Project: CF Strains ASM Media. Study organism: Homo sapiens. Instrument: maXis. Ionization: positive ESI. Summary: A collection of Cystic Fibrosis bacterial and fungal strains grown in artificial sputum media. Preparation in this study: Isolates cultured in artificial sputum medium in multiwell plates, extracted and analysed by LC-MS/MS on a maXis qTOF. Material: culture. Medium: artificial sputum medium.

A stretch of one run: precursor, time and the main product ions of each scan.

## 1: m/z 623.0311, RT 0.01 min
mz 291.939 intens 13
mz 393.976 intens 16
mz 415.972 intens 21
mz 455.990 intens 25
mz 475.992 intens 19
mz 477.990 intens 48
mz 540.005 intens 89
mz 541.012 intens 17
mz 558.013 intens 27
mz 623.032 intens 100

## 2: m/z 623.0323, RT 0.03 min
mz 393.970 intens 33
mz 413.977 intens 18
mz 415.974 intens 20
mz 455.992 intens 20
mz 475.992 intens 34
mz 477.991 intens 40
mz 540.005 intens 100
mz 541.009 intens 18
mz 558.016 intens 54
mz 623.030 intens 99

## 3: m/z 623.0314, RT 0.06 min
mz 248.987 intens 14
mz 393.973 intens 19
mz 413.974 intens 23
mz 455.991 intens 22
mz 475.996 intens 30
mz 477.987 intens 40
mz 540.006 intens 87
mz 541.007 intens 25
mz 558.015 intens 29
mz 623.031 intens 100

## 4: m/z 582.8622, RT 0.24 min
mz 112.895 intens 100
mz 114.891 intens 15
mz 180.907 intens 15
mz 196.876 intens 16
mz 214.847 intens 9
mz 254.933 intens 12
mz 396.902 intens 13
mz 406.133 intens 12
mz 445.281 intens 9
mz 566.207 intens 12

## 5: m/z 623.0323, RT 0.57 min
mz 331.951 intens 12
mz 351.965 intens 12
mz 413.977 intens 14
mz 415.968 intens 32
mz 475.990 intens 26
mz 477.991 intens 30
mz 540.005 intens 98
mz 558.016 intens 53
mz 559.016 intens 14
mz 623.032 intens 100

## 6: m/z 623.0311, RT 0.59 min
mz 269.940 intens 14
mz 331.958 intens 13
mz 393.974 intens 22
mz 415.970 intens 18
mz 455.988 intens 22
mz 475.990 intens 21
mz 477.989 intens 34
mz 540.006 intens 100
mz 558.019 intens 33
mz 623.031 intens 84

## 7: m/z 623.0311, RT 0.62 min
mz 289.941 intens 16
mz 413.982 intens 17
mz 415.975 intens 15
mz 455.986 intens 36
mz 475.995 intens 21
mz 477.990 intens 37
mz 540.006 intens 79
mz 541.006 intens 17
mz 558.015 intens 26
mz 623.031 intens 100

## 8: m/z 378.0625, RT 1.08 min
mz 97.027 intens 14
mz 106.123 intens 14
mz 110.070 intens 15
mz 119.043 intens 13
mz 135.914 intens 14
mz 136.062 intens 100
mz 138.063 intens 12
mz 164.115 intens 12
mz 185.012 intens 12
mz 201.114 intens 12

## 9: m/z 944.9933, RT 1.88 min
mz 115.036 intens 100
mz 228.068 intens 65
mz 259.121 intens 92
mz 300.098 intens 80
mz 524.937 intens 50
mz 643.998 intens 86
mz 677.599 intens 58
mz 705.115 intens 51
mz 709.080 intens 49
mz 903.277 intens 50

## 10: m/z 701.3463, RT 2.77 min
mz 141.104 intens 17
mz 262.104 intens 32
mz 272.161 intens 18
mz 325.190 intens 20
mz 402.191 intens 18
mz 430.191 intens 100
mz 431.199 intens 18
mz 550.289 intens 18
mz 642.223 intens 18
mz 701.348 intens 31

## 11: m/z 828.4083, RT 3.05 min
mz 242.148 intens 30
mz 244.144 intens 15
mz 341.141 intens 19
mz 341.212 intens 21
mz 365.267 intens 17
mz 452.212 intens 16
mz 488.201 intens 100
mz 489.201 intens 27
mz 587.275 intens 31
mz 828.415 intens 21

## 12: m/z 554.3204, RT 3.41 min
mz 199.110 intens 61
mz 201.125 intens 35
mz 211.144 intens 56
mz 212.099 intens 71
mz 227.100 intens 100
mz 229.153 intens 80
mz 309.149 intens 36
mz 325.181 intens 40
mz 326.170 intens 69
mz 340.188 intens 72

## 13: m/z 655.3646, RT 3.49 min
mz 187.144 intens 25
mz 215.136 intens 40
mz 227.101 intens 38
mz 228.107 intens 32
mz 244.132 intens 23
mz 298.177 intens 26
mz 326.168 intens 100
mz 441.236 intens 73
mz 442.237 intens 23
mz 541.298 intens 26

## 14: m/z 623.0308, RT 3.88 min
mz 331.952 intens 12
mz 393.967 intens 15
mz 415.978 intens 15
mz 455.986 intens 19
mz 475.989 intens 17
mz 477.989 intens 28
mz 540.008 intens 58
mz 541.000 intens 11
mz 558.013 intens 15
mz 623.030 intens 100

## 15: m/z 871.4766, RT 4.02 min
mz 298.135 intens 20
mz 316.150 intens 18
mz 326.173 intens 20
mz 443.250 intens 100
mz 444.252 intens 28
mz 533.181 intens 13
mz 556.335 intens 20
mz 754.408 intens 15
mz 853.478 intens 16
mz 871.474 intens 75

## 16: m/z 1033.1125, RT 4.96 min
mz 384.997 intens 18
mz 403.007 intens 13
mz 404.019 intens 14
mz 507.258 intens 13
mz 609.243 intens 10
mz 709.058 intens 100
mz 709.183 intens 12
mz 710.060 intens 40
mz 711.059 intens 27
mz 943.978 intens 30

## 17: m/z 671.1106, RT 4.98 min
mz 246.004 intens 18
mz 247.005 intens 11
mz 269.072 intens 8
mz 301.939 intens 6
mz 303.064 intens 6
mz 331.141 intens 6
mz 347.049 intens 100
mz 348.050 intens 18
mz 349.047 intens 14
mz 465.043 intens 5

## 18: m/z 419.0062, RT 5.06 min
mz 287.015 intens 19
mz 289.010 intens 65
mz 293.002 intens 17
mz 299.996 intens 14
mz 301.002 intens 16
mz 307.017 intens 48
mz 320.999 intens 72
mz 333.987 intens 100
mz 334.988 intens 23
mz 380.432 intens 14

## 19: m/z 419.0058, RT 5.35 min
mz 173.965 intens 24
mz 211.075 intens 15
mz 232.953 intens 24
mz 258.977 intens 16
mz 289.009 intens 62
mz 301.013 intens 23
mz 307.017 intens 32
mz 318.998 intens 17
mz 320.999 intens 100
mz 333.989 intens 28

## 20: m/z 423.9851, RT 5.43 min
mz 125.059 intens 18
mz 209.985 intens 21
mz 244.170 intens 69
mz 274.993 intens 20
mz 289.008 intens 63
mz 307.019 intens 41
mz 321.002 intens 100
mz 322.002 intens 19
mz 332.979 intens 19
mz 333.989 intens 34

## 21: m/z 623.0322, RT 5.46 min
mz 125.990 intens 22
mz 284.684 intens 13
mz 331.955 intens 25
mz 393.969 intens 32
mz 413.976 intens 22
mz 455.981 intens 36
mz 477.990 intens 44
mz 540.006 intens 99
mz 558.013 intens 42
mz 623.029 intens 100

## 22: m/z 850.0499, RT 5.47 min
mz 95.085 intens 14
mz 136.087 intens 17
mz 160.141 intens 16
mz 175.040 intens 14
mz 282.014 intens 14
mz 451.891 intens 20
mz 644.013 intens 22
mz 711.029 intens 15
mz 769.025 intens 15
mz 807.997 intens 100

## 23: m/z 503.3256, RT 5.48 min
mz 242.153 intens 5
mz 244.169 intens 100
mz 245.171 intens 25
mz 260.164 intens 78
mz 261.167 intens 18

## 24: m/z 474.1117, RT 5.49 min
mz 115.959 intens 9
mz 173.092 intens 9
mz 173.958 intens 9
mz 186.089 intens 10
mz 292.848 intens 9
mz 313.066 intens 15
mz 347.113 intens 10
mz 349.063 intens 100
mz 350.071 intens 18
mz 465.712 intens 9

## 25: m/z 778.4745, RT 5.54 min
mz 226.088 intens 9
mz 259.883 intens 9
mz 260.163 intens 100
mz 261.165 intens 29
mz 264.162 intens 8
mz 267.068 intens 9
mz 284.218 intens 9
mz 299.007 intens 9
mz 421.093 intens 9
mz 693.984 intens 15

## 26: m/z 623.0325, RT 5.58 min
mz 289.943 intens 32
mz 393.972 intens 37
mz 395.961 intens 26
mz 455.987 intens 29
mz 475.990 intens 35
mz 477.989 intens 57
mz 540.007 intens 100
mz 558.010 intens 50
mz 621.417 intens 91
mz 623.033 intens 98

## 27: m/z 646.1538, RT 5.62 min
mz 151.007 intens 11
mz 197.064 intens 7
mz 260.164 intens 100
mz 261.167 intens 14
mz 286.152 intens 9
mz 325.275 intens 6
mz 349.063 intens 21
mz 350.066 intens 8
mz 409.161 intens 23
mz 410.164 intens 22

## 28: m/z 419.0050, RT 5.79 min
mz 146.059 intens 22
mz 191.973 intens 12
mz 276.928 intens 13
mz 287.009 intens 11
mz 289.009 intens 51
mz 293.008 intens 18
mz 307.018 intens 25
mz 320.997 intens 100
mz 332.973 intens 13
mz 334.992 intens 15

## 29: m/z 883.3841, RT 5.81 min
mz 181.107 intens 17
mz 227.135 intens 17
mz 304.973 intens 12
mz 411.303 intens 15
mz 453.184 intens 100
mz 454.184 intens 36
mz 497.022 intens 15
mz 518.146 intens 13
mz 792.054 intens 12
mz 801.076 intens 14

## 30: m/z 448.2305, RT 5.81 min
mz 83.053 intens 12
mz 95.087 intens 16
mz 105.068 intens 11
mz 133.066 intens 100
mz 151.079 intens 12
mz 235.134 intens 30
mz 266.108 intens 14
mz 294.954 intens 12
mz 297.134 intens 25
mz 298.141 intens 13

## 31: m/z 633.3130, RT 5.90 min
mz 100.947 intens 10
mz 196.039 intens 17
mz 242.749 intens 8
mz 260.159 intens 8
mz 296.126 intens 100
mz 297.129 intens 10
mz 298.121 intens 9
mz 328.153 intens 32
mz 333.986 intens 11
mz 445.227 intens 8

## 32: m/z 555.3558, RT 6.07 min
mz 177.108 intens 6
mz 198.089 intens 6
mz 268.172 intens 8
mz 270.185 intens 100
mz 270.242 intens 10
mz 271.187 intens 20
mz 286.179 intens 84
mz 287.184 intens 30
mz 288.178 intens 9
mz 437.189 intens 13

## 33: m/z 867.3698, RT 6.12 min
mz 437.192 intens 17
mz 447.961 intens 4
mz 452.555 intens 4
mz 453.167 intens 100
mz 454.169 intens 26
mz 455.166 intens 11

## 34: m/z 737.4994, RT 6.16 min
mz 115.037 intens 15
mz 117.094 intens 14
mz 158.946 intens 14
mz 184.070 intens 21
mz 236.900 intens 14
mz 437.190 intens 86
mz 438.125 intens 18
mz 438.199 intens 34
mz 644.005 intens 23
mz 737.501 intens 100

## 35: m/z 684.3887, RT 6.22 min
mz 115.034 intens 11
mz 149.016 intens 10
mz 162.859 intens 11
mz 184.069 intens 14
mz 270.184 intens 100
mz 271.189 intens 29
mz 272.200 intens 50
mz 273.200 intens 22
mz 294.961 intens 9
mz 438.190 intens 10

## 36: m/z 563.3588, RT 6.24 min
mz 133.064 intens 15
mz 272.200 intens 47
mz 273.205 intens 38
mz 288.194 intens 53
mz 289.200 intens 28
mz 290.199 intens 24
mz 292.164 intens 39
mz 293.172 intens 21
mz 294.182 intens 100
mz 295.188 intens 19

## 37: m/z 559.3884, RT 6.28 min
mz 270.184 intens 41
mz 271.186 intens 9
mz 272.200 intens 100
mz 273.204 intens 32
mz 274.201 intens 4
mz 288.195 intens 93
mz 289.198 intens 22
mz 357.138 intens 4

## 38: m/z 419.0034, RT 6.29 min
mz 149.021 intens 20
mz 274.996 intens 23
mz 289.008 intens 48
mz 290.010 intens 22
mz 291.003 intens 28
mz 307.021 intens 34
mz 308.020 intens 21
mz 320.999 intens 100
mz 321.997 intens 19
mz 333.986 intens 28

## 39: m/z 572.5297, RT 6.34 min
mz 188.009 intens 17
mz 203.021 intens 13
mz 263.242 intens 12
mz 288.197 intens 100
mz 313.269 intens 14
mz 316.168 intens 16
mz 386.235 intens 14
mz 404.486 intens 16
mz 438.179 intens 13
mz 527.020 intens 13

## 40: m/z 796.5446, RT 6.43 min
mz 120.081 intens 34
mz 176.136 intens 57
mz 206.983 intens 34
mz 236.132 intens 35
mz 576.149 intens 32
mz 593.488 intens 37
mz 653.114 intens 40
mz 659.602 intens 37
mz 666.487 intens 35
mz 796.547 intens 100

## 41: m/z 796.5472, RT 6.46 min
mz 175.131 intens 43
mz 184.067 intens 40
mz 302.174 intens 42
mz 350.274 intens 38
mz 452.174 intens 36
mz 558.927 intens 44
mz 610.146 intens 40
mz 704.017 intens 37
mz 731.044 intens 42
mz 796.543 intens 100

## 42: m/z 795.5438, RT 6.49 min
mz 117.088 intens 14
mz 131.088 intens 13
mz 282.288 intens 15
mz 367.151 intens 14
mz 407.936 intens 13
mz 491.335 intens 14
mz 597.379 intens 15
mz 679.159 intens 15
mz 756.989 intens 13
mz 795.542 intens 100

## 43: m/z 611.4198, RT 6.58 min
mz 175.121 intens 6
mz 282.276 intens 7
mz 296.193 intens 8
mz 298.216 intens 97
mz 299.221 intens 22
mz 314.212 intens 100
mz 314.252 intens 16
mz 315.210 intens 22
mz 336.272 intens 6
mz 417.304 intens 7

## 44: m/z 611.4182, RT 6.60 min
mz 80.960 intens 13
mz 137.061 intens 15
mz 282.275 intens 32
mz 291.700 intens 14
mz 296.200 intens 14
mz 298.216 intens 100
mz 299.218 intens 16
mz 300.224 intens 13
mz 314.210 intens 72
mz 315.212 intens 19

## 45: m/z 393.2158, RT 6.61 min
mz 149.024 intens 15
mz 249.102 intens 100
mz 250.108 intens 38
mz 251.113 intens 16
mz 263.118 intens 39
mz 264.126 intens 18
mz 275.114 intens 18
mz 291.115 intens 14
mz 334.206 intens 15
mz 351.216 intens 17

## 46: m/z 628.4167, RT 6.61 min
mz 214.125 intens 12
mz 265.168 intens 13
mz 301.173 intens 13
mz 312.192 intens 17
mz 314.211 intens 100
mz 314.947 intens 13
mz 315.215 intens 22
mz 316.207 intens 12
mz 413.281 intens 12
mz 625.488 intens 13

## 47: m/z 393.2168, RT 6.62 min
mz 146.058 intens 35
mz 149.023 intens 22
mz 249.101 intens 100
mz 250.109 intens 70
mz 251.116 intens 22
mz 263.119 intens 28
mz 274.108 intens 24
mz 291.106 intens 26
mz 351.208 intens 43
mz 393.214 intens 18

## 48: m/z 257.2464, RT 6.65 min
mz 130.065 intens 9
mz 146.059 intens 27
mz 147.067 intens 21
mz 159.066 intens 8
mz 175.063 intens 100
mz 176.066 intens 7
mz 186.054 intens 14
mz 188.070 intens 17
mz 202.087 intens 7
mz 224.957 intens 7

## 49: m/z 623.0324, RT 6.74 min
mz 289.944 intens 25
mz 331.951 intens 16
mz 367.035 intens 22
mz 415.975 intens 18
mz 475.989 intens 25
mz 477.987 intens 26
mz 540.006 intens 53
mz 558.016 intens 48
mz 621.418 intens 18
mz 623.033 intens 100

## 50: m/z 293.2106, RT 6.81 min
mz 154.065 intens 20
mz 159.066 intens 47
mz 172.075 intens 28
mz 175.064 intens 22
mz 177.041 intens 15
mz 183.067 intens 23
mz 196.074 intens 32
mz 197.081 intens 26
mz 210.091 intens 100
mz 224.105 intens 23

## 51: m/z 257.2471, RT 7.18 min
mz 131.000 intens 15
mz 133.054 intens 13
mz 146.059 intens 25
mz 147.068 intens 43
mz 175.063 intens 100
mz 186.052 intens 21
mz 187.059 intens 12
mz 188.071 intens 31
mz 189.076 intens 19
mz 200.072 intens 10

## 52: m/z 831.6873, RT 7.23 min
mz 184.073 intens 100
mz 185.072 intens 10
mz 215.103 intens 12
mz 247.239 intens 11
mz 306.286 intens 13
mz 358.992 intens 14
mz 482.274 intens 10
mz 636.368 intens 11
mz 690.648 intens 11
mz 743.427 intens 10

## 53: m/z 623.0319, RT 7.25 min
mz 267.942 intens 18
mz 331.947 intens 14
mz 393.969 intens 25
mz 413.977 intens 14
mz 415.971 intens 25
mz 475.992 intens 20
mz 477.987 intens 40
mz 540.009 intens 63
mz 541.004 intens 25
mz 623.030 intens 100

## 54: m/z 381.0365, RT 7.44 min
mz 76.102 intens 13
mz 190.035 intens 16
mz 213.055 intens 12
mz 234.002 intens 100
mz 235.007 intens 13
mz 236.032 intens 18
mz 261.998 intens 38
mz 289.007 intens 15
mz 322.216 intens 16
mz 381.038 intens 15

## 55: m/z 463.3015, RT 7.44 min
mz 108.089 intens 16
mz 124.933 intens 14
mz 130.070 intens 18
mz 135.066 intens 16
mz 160.111 intens 14
mz 217.157 intens 17
mz 244.119 intens 15
mz 335.190 intens 15
mz 337.167 intens 14
mz 463.304 intens 100

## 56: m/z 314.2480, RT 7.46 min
mz 131.072 intens 14
mz 132.043 intens 13
mz 159.067 intens 48
mz 160.072 intens 21
mz 172.076 intens 23
mz 175.063 intens 17
mz 184.075 intens 19
mz 188.067 intens 16
mz 198.086 intens 16
mz 314.246 intens 100

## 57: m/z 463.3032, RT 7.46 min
mz 127.055 intens 12
mz 247.123 intens 14
mz 264.269 intens 13
mz 294.170 intens 16
mz 347.259 intens 14
mz 371.210 intens 18
mz 450.316 intens 16
mz 452.737 intens 13
mz 461.466 intens 16
mz 463.302 intens 100

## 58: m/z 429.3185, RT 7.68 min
mz 79.055 intens 12
mz 168.094 intens 13
mz 189.032 intens 14
mz 198.058 intens 13
mz 203.075 intens 12
mz 280.138 intens 13
mz 311.292 intens 14
mz 408.362 intens 12
mz 410.303 intens 18
mz 429.317 intens 100

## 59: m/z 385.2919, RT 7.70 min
mz 143.086 intens 14
mz 146.059 intens 14
mz 167.067 intens 17
mz 184.080 intens 13
mz 237.279 intens 14
mz 296.948 intens 16
mz 313.212 intens 13
mz 324.325 intens 21
mz 324.375 intens 13
mz 385.291 intens 100

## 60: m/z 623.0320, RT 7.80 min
mz 268.982 intens 22
mz 393.969 intens 23
mz 415.974 intens 32
mz 455.984 intens 24
mz 475.997 intens 39
mz 477.993 intens 25
mz 540.008 intens 100
mz 558.014 intens 29
mz 602.121 intens 19
mz 623.033 intens 74

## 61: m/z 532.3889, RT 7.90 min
mz 108.087 intens 21
mz 117.091 intens 32
mz 121.088 intens 19
mz 151.113 intens 19
mz 228.158 intens 19
mz 233.176 intens 21
mz 244.984 intens 18
mz 309.020 intens 21
mz 497.310 intens 23
mz 532.393 intens 100

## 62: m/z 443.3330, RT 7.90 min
mz 109.102 intens 16
mz 160.058 intens 13
mz 283.261 intens 37
mz 332.948 intens 14
mz 340.172 intens 12
mz 340.321 intens 13
mz 341.327 intens 12
mz 342.328 intens 12
mz 345.783 intens 14
mz 443.331 intens 100

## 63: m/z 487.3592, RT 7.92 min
mz 127.021 intens 11
mz 229.999 intens 13
mz 236.123 intens 10
mz 241.125 intens 15
mz 315.186 intens 10
mz 341.281 intens 13
mz 353.275 intens 15
mz 425.207 intens 11
mz 438.125 intens 13
mz 487.361 intens 100

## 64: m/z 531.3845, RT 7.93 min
mz 115.077 intens 23
mz 154.062 intens 16
mz 277.830 intens 16
mz 304.092 intens 16
mz 313.101 intens 20
mz 324.318 intens 17
mz 397.181 intens 18
mz 511.346 intens 31
mz 512.331 intens 19
mz 531.386 intens 100

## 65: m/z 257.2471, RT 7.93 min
mz 92.062 intens 6
mz 93.061 intens 7
mz 133.049 intens 9
mz 146.059 intens 22
mz 147.067 intens 43
mz 172.078 intens 6
mz 175.063 intens 100
mz 186.053 intens 20
mz 187.100 intens 6
mz 188.071 intens 8

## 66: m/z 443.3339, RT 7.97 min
mz 202.102 intens 6
mz 223.091 intens 7
mz 237.240 intens 6
mz 279.200 intens 9
mz 286.175 intens 6
mz 314.203 intens 6
mz 375.882 intens 7
mz 399.254 intens 8
mz 413.132 intens 6
mz 443.332 intens 100

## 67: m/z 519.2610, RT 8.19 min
mz 99.094 intens 12
mz 179.106 intens 7
mz 251.051 intens 16
mz 263.233 intens 9
mz 333.278 intens 11
mz 335.267 intens 7
mz 364.165 intens 7
mz 372.744 intens 7
mz 517.630 intens 9
mz 519.262 intens 100

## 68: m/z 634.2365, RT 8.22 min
mz 183.065 intens 12
mz 286.180 intens 100
mz 287.186 intens 23
mz 304.261 intens 13
mz 349.063 intens 29
mz 350.063 intens 16
mz 473.182 intens 13
mz 519.262 intens 19
mz 520.266 intens 13
mz 617.230 intens 14

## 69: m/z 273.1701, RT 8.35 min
mz 175.062 intens 100
mz 176.066 intens 20
mz 178.045 intens 18
mz 188.072 intens 21
mz 189.078 intens 21
mz 200.074 intens 18
mz 201.078 intens 17
mz 202.085 intens 22
mz 228.103 intens 18
mz 230.115 intens 17

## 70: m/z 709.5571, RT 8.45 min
mz 184.072 intens 12
mz 353.266 intens 100
mz 354.268 intens 33
mz 355.270 intens 6
mz 377.312 intens 4
mz 378.328 intens 5
mz 379.282 intens 65
mz 380.286 intens 17
mz 381.280 intens 4

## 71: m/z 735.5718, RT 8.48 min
mz 184.073 intens 100
mz 185.077 intens 12
mz 279.263 intens 5
mz 296.322 intens 7
mz 379.279 intens 19
mz 402.159 intens 5
mz 591.564 intens 6
mz 592.533 intens 6
mz 593.529 intens 5
mz 679.415 intens 15

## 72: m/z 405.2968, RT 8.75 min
mz 104.105 intens 32
mz 121.000 intens 31
mz 125.015 intens 30
mz 152.878 intens 35
mz 176.075 intens 29
mz 182.083 intens 35
mz 184.070 intens 100
mz 195.093 intens 33
mz 264.270 intens 43
mz 359.180 intens 30

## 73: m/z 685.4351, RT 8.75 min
mz 133.085 intens 14
mz 144.069 intens 12
mz 164.013 intens 14
mz 184.072 intens 66
mz 206.055 intens 13
mz 232.012 intens 16
mz 353.264 intens 20
mz 401.167 intens 13
mz 549.510 intens 16
mz 685.438 intens 100

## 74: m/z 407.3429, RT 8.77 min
mz 95.089 intens 6
mz 125.002 intens 11
mz 173.097 intens 7
mz 182.083 intens 7
mz 183.092 intens 6
mz 184.074 intens 14
mz 264.267 intens 27
mz 405.328 intens 12
mz 405.687 intens 7
mz 407.342 intens 100

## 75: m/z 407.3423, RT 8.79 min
mz 120.077 intens 14
mz 170.082 intens 12
mz 170.994 intens 13
mz 184.073 intens 54
mz 194.111 intens 12
mz 195.093 intens 12
mz 264.266 intens 18
mz 265.270 intens 22
mz 376.291 intens 12
mz 407.341 intens 100

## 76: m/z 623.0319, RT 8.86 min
mz 106.053 intens 16
mz 414.968 intens 15
mz 415.968 intens 26
mz 475.995 intens 31
mz 477.989 intens 20
mz 540.001 intens 100
mz 541.014 intens 18
mz 558.017 intens 35
mz 621.415 intens 27
mz 623.030 intens 67

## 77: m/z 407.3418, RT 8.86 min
mz 123.060 intens 13
mz 125.011 intens 10
mz 174.055 intens 10
mz 184.072 intens 51
mz 202.003 intens 10
mz 203.114 intens 10
mz 264.267 intens 24
mz 290.032 intens 11
mz 332.683 intens 11
mz 407.341 intens 100

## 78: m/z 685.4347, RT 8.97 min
mz 95.083 intens 11
mz 136.078 intens 9
mz 184.076 intens 25
mz 319.229 intens 9
mz 333.278 intens 10
mz 366.309 intens 12
mz 548.412 intens 10
mz 607.426 intens 11
mz 664.444 intens 14
mz 685.434 intens 100

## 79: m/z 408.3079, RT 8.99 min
mz 108.040 intens 77
mz 142.027 intens 43
mz 161.922 intens 42
mz 163.978 intens 46
mz 182.084 intens 70
mz 184.072 intens 86
mz 248.158 intens 42
mz 250.177 intens 52
mz 264.269 intens 100
mz 265.267 intens 66

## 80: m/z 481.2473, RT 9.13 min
mz 85.038 intens 11
mz 143.109 intens 12
mz 171.097 intens 12
mz 198.137 intens 9
mz 299.158 intens 10
mz 424.342 intens 9
mz 425.181 intens 23
mz 426.199 intens 9
mz 465.332 intens 9
mz 481.244 intens 100

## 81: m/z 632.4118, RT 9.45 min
mz 87.041 intens 30
mz 188.145 intens 16
mz 244.132 intens 20
mz 266.139 intens 16
mz 267.138 intens 15
mz 286.181 intens 15
mz 293.174 intens 36
mz 308.152 intens 17
mz 630.457 intens 15
mz 632.412 intens 100

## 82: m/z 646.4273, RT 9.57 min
mz 234.150 intens 13
mz 262.146 intens 10
mz 264.272 intens 17
mz 280.152 intens 10
mz 283.121 intens 13
mz 459.283 intens 10
mz 586.409 intens 18
mz 587.410 intens 15
mz 589.369 intens 10
mz 646.429 intens 100

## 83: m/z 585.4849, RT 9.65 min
mz 136.124 intens 6
mz 186.058 intens 7
mz 242.281 intens 8
mz 286.178 intens 10
mz 303.232 intens 15
mz 305.250 intens 10
mz 306.251 intens 7
mz 336.283 intens 6
mz 393.216 intens 6
mz 585.485 intens 100

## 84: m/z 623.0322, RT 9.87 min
mz 279.150 intens 17
mz 393.969 intens 20
mz 413.981 intens 17
mz 415.973 intens 17
mz 455.990 intens 16
mz 477.988 intens 65
mz 540.005 intens 71
mz 540.995 intens 21
mz 558.016 intens 54
mz 623.031 intens 100

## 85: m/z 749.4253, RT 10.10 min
mz 83.086 intens 12
mz 184.074 intens 100
mz 185.072 intens 20
mz 365.199 intens 13
mz 415.169 intens 52
mz 471.237 intens 23
mz 472.229 intens 14
mz 527.293 intens 44
mz 605.547 intens 25
mz 606.557 intens 13

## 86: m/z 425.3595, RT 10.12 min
mz 109.084 intens 5
mz 119.086 intens 5
mz 149.082 intens 5
mz 163.144 intens 5
mz 183.065 intens 4
mz 196.116 intens 5
mz 217.031 intens 4
mz 285.987 intens 4
mz 423.212 intens 5
mz 425.359 intens 100

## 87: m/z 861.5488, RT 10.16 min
mz 283.014 intens 53
mz 415.174 intens 49
mz 471.245 intens 45
mz 472.246 intens 39
mz 527.293 intens 55
mz 528.313 intens 63
mz 563.232 intens 36
mz 605.537 intens 39
mz 731.417 intens 39
mz 861.557 intens 100

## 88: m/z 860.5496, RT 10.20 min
mz 87.047 intens 22
mz 143.067 intens 19
mz 187.135 intens 23
mz 231.824 intens 18
mz 276.165 intens 20
mz 283.018 intens 28
mz 314.178 intens 26
mz 675.615 intens 19
mz 858.522 intens 34
mz 860.550 intens 100

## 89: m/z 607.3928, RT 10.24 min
mz 99.082 intens 16
mz 282.276 intens 22
mz 310.308 intens 18
mz 494.406 intens 17
mz 495.266 intens 100
mz 496.272 intens 29
mz 551.327 intens 75
mz 552.328 intens 30
mz 565.365 intens 21
mz 605.400 intens 49

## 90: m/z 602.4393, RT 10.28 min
mz 207.064 intens 11
mz 225.072 intens 19
mz 430.246 intens 13
mz 488.297 intens 12
mz 490.312 intens 46
mz 493.274 intens 11
mz 545.380 intens 13
mz 599.445 intens 16
mz 600.421 intens 24
mz 602.436 intens 100

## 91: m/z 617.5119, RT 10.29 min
mz 200.067 intens 33
mz 286.183 intens 100
mz 287.184 intens 38
mz 313.301 intens 32
mz 351.965 intens 42
mz 415.977 intens 46
mz 477.994 intens 47
mz 540.007 intens 51
mz 558.023 intens 47
mz 617.503 intens 60

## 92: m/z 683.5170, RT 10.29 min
mz 244.126 intens 39
mz 251.092 intens 25
mz 273.195 intens 17
mz 288.125 intens 22
mz 290.135 intens 15
mz 307.143 intens 17
mz 308.148 intens 100
mz 309.149 intens 22
mz 319.219 intens 16
mz 617.512 intens 17

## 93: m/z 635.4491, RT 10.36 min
mz 264.268 intens 58
mz 277.221 intens 16
mz 282.277 intens 16
mz 453.228 intens 14
mz 576.489 intens 14
mz 626.025 intens 16
mz 633.432 intens 36
mz 633.621 intens 15
mz 633.718 intens 14
mz 635.448 intens 100

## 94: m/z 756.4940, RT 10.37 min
mz 87.044 intens 24
mz 184.073 intens 100
mz 193.099 intens 13
mz 203.119 intens 20
mz 233.173 intens 14
mz 242.287 intens 19
mz 244.165 intens 14
mz 258.165 intens 14
mz 338.196 intens 14
mz 617.518 intens 19

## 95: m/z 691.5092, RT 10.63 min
mz 117.088 intens 20
mz 175.132 intens 15
mz 237.221 intens 22
mz 311.169 intens 14
mz 549.487 intens 100
mz 550.492 intens 24
mz 687.416 intens 25
mz 688.417 intens 40
mz 689.424 intens 18
mz 689.455 intens 34

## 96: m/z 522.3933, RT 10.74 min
mz 86.099 intens 11
mz 101.071 intens 11
mz 257.272 intens 11
mz 260.165 intens 100
mz 261.167 intens 42
mz 262.167 intens 13
mz 288.247 intens 10
mz 357.153 intens 11
mz 381.255 intens 14
mz 413.185 intens 12

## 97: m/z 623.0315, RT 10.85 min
mz 282.278 intens 26
mz 413.970 intens 24
mz 415.972 intens 37
mz 475.996 intens 40
mz 477.992 intens 26
mz 497.284 intens 26
mz 540.007 intens 84
mz 559.028 intens 25
mz 619.360 intens 31
mz 623.029 intens 100

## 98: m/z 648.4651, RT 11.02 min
mz 165.054 intens 22
mz 211.063 intens 29
mz 250.251 intens 18
mz 264.268 intens 100
mz 265.273 intens 22
mz 587.431 intens 22
mz 588.447 intens 14
mz 589.528 intens 15
mz 645.607 intens 14
mz 648.456 intens 25

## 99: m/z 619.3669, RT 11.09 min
mz 264.273 intens 39
mz 291.946 intens 50
mz 455.975 intens 52
mz 475.992 intens 53
mz 477.989 intens 63
mz 540.012 intens 90
mz 574.377 intens 44
mz 616.571 intens 37
mz 617.549 intens 39
mz 619.371 intens 100

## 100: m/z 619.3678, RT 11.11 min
mz 340.360 intens 41
mz 364.296 intens 35
mz 419.239 intens 36
mz 457.993 intens 47
mz 540.009 intens 65
mz 558.011 intens 54
mz 573.360 intens 53
mz 617.461 intens 35
mz 617.576 intens 48
mz 619.364 intens 100
